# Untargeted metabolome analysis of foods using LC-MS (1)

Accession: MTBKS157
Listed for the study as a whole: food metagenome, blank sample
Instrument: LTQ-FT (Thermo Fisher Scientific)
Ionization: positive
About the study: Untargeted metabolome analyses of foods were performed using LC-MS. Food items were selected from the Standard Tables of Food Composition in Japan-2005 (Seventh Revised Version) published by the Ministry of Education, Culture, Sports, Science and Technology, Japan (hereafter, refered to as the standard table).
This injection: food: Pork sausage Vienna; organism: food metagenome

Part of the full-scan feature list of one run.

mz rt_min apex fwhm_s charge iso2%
490.188 11.82 5.5e4 18 - -
1255.437 11.82 4.6e4 11 2 -
1363.962 11.82 4.0e4 12 - -
989.234 11.82 3.9e4 9 - -
394.578 11.82 3.2e4 28 - -
976.336 11.82 3.0e4 20 - -
162.112 11.85 6.9e4 13 - -
445.156 11.85 4.9e4 11 - -
1345.472 11.85 2.8e4 13 2 -
162.112 11.89 7.7e4 11 - -
487.165 11.89 7.6e4 17 1 -
603.153 11.89 7.4e4 13 - -
1009.346 11.89 6.2e4 21 1 -
367.110 11.89 2.6e4 11 - -
1169.296 11.89 2.6e4 11 - -
1283.937 11.89 2.6e4 8 - -
811.273 11.89 2.6e4 13 - -
829.283 11.92 7.4e4 19 1 -
618.235 11.92 5.5e4 12 - -
523.187 11.92 4.1e4 13 - -
279.047 11.92 3.5e4 11 - -
382.082 11.92 3.5e4 8 - -
591.225 11.92 1.8e4 12 - -
505.176 11.95 7.8e4 18 - -
1391.454 11.95 6.6e4 18 1 -
832.259 11.95 2.7e4 18 - -
702.266 11.98 7.4e4 22 - -
1125.333 11.98 6.7e4 7 - -
1107.296 11.98 6.0e4 13 - -
503.208 11.98 5.4e4 9 - -
1065.311 11.98 4.3e4 11 1 -
564.212 11.98 2.6e4 15 - -
478.164 11.98 2.1e4 7 - -
658.227 12.01 5.2e4 23 - -
1000.343 12.01 4.2e4 18 - -
978.362 12.01 4.0e4 7 - -
781.257 12.01 3.5e4 7 - -
854.264 12.03 5.9e4 12 - -
798.296 12.03 5.6e4 11 - -
245.135 12.03 4.7e4 16 - -
471.181 12.03 3.4e4 9 - -
132.076 12.06 7.4e4 9 - -
767.315 12.06 7.1e4 12 - -
690.518 12.06 6.5e4 28 - -
725.221 12.06 5.4e4 18 - -
985.334 12.06 4.7e4 12 - -
789.291 12.06 4.1e4 16 - -
548.229 12.06 3.8e4 14 - -
512.148 12.06 3.3e4 14 - -
896.250 12.06 3.1e4 16 - -
905.357 12.09 6.8e4 12 - -
1064.506 12.09 5.0e4 7 - -
1231.499 12.09 5.0e4 12 - -
774.287 12.09 4.9e4 18 - -
643.218 12.09 4.4e4 14 - -
965.379 12.09 3.3e4 11 - -
676.595 12.09 2.6e4 9 - -
519.230 12.09 2.5e4 14 - -
932.936 12.12 8.4e4 7 2 -
394.215 12.12 8.3e4 12 - -
825.380 12.12 8.2e4 9 - -
1151.522 12.12 8.2e4 11 - -
892.948 12.12 8.0e4 7 2 -
1009.463 12.12 7.9e4 7 - -
611.602 12.12 7.5e4 19 - -
943.927 12.12 7.4e4 9 - -
1016.469 12.12 7.1e4 9 - -
517.343 12.12 7.1e4 19 - -
517.964 12.12 6.0e4 100 2 -
263.142 12.12 5.9e4 12 - -
1074.995 12.12 4.7e4 9 - -
563.537 12.12 4.3e4 18 - -
285.127 12.12 4.2e4 10 - -
515.860 12.12 4.0e4 23 - -
460.353 12.12 3.6e4 34 - -
450.221 12.12 3.5e4 25 - -
816.273 12.12 3.2e4 13 - -
564.274 12.12 3.1e4 18 - -
1125.866 12.15 9.2e4 19 - -
481.132 12.15 8.9e4 19 - -
839.160 12.15 8.7e4 19 - -
615.789 12.15 8.6e4 19 - -
754.332 12.15 8.3e4 7 - -
1353.989 12.15 8.2e4 14 - -
518.835 12.15 8.1e4 21 2 -
1343.875 12.15 7.7e4 19 - -
480.490 12.15 7.6e4 21 - -
482.099 12.15 7.3e4 19 - -
671.961 12.15 7.3e4 18 - -
132.076 12.15 7.1e4 18 - -
1050.063 12.15 7.0e4 9 2 -
776.313 12.15 6.9e4 12 - -
519.709 12.15 6.5e4 14 - -
520.336 12.15 6.4e4 19 - -
845.074 12.15 6.4e4 35 - -
610.565 12.15 6.2e4 19 - -
838.903 12.15 5.8e4 7 - -
518.337 12.15 5.8e4 18 - -
670.708 12.15 5.6e4 14 - -
424.951 12.15 5.5e4 9 - -
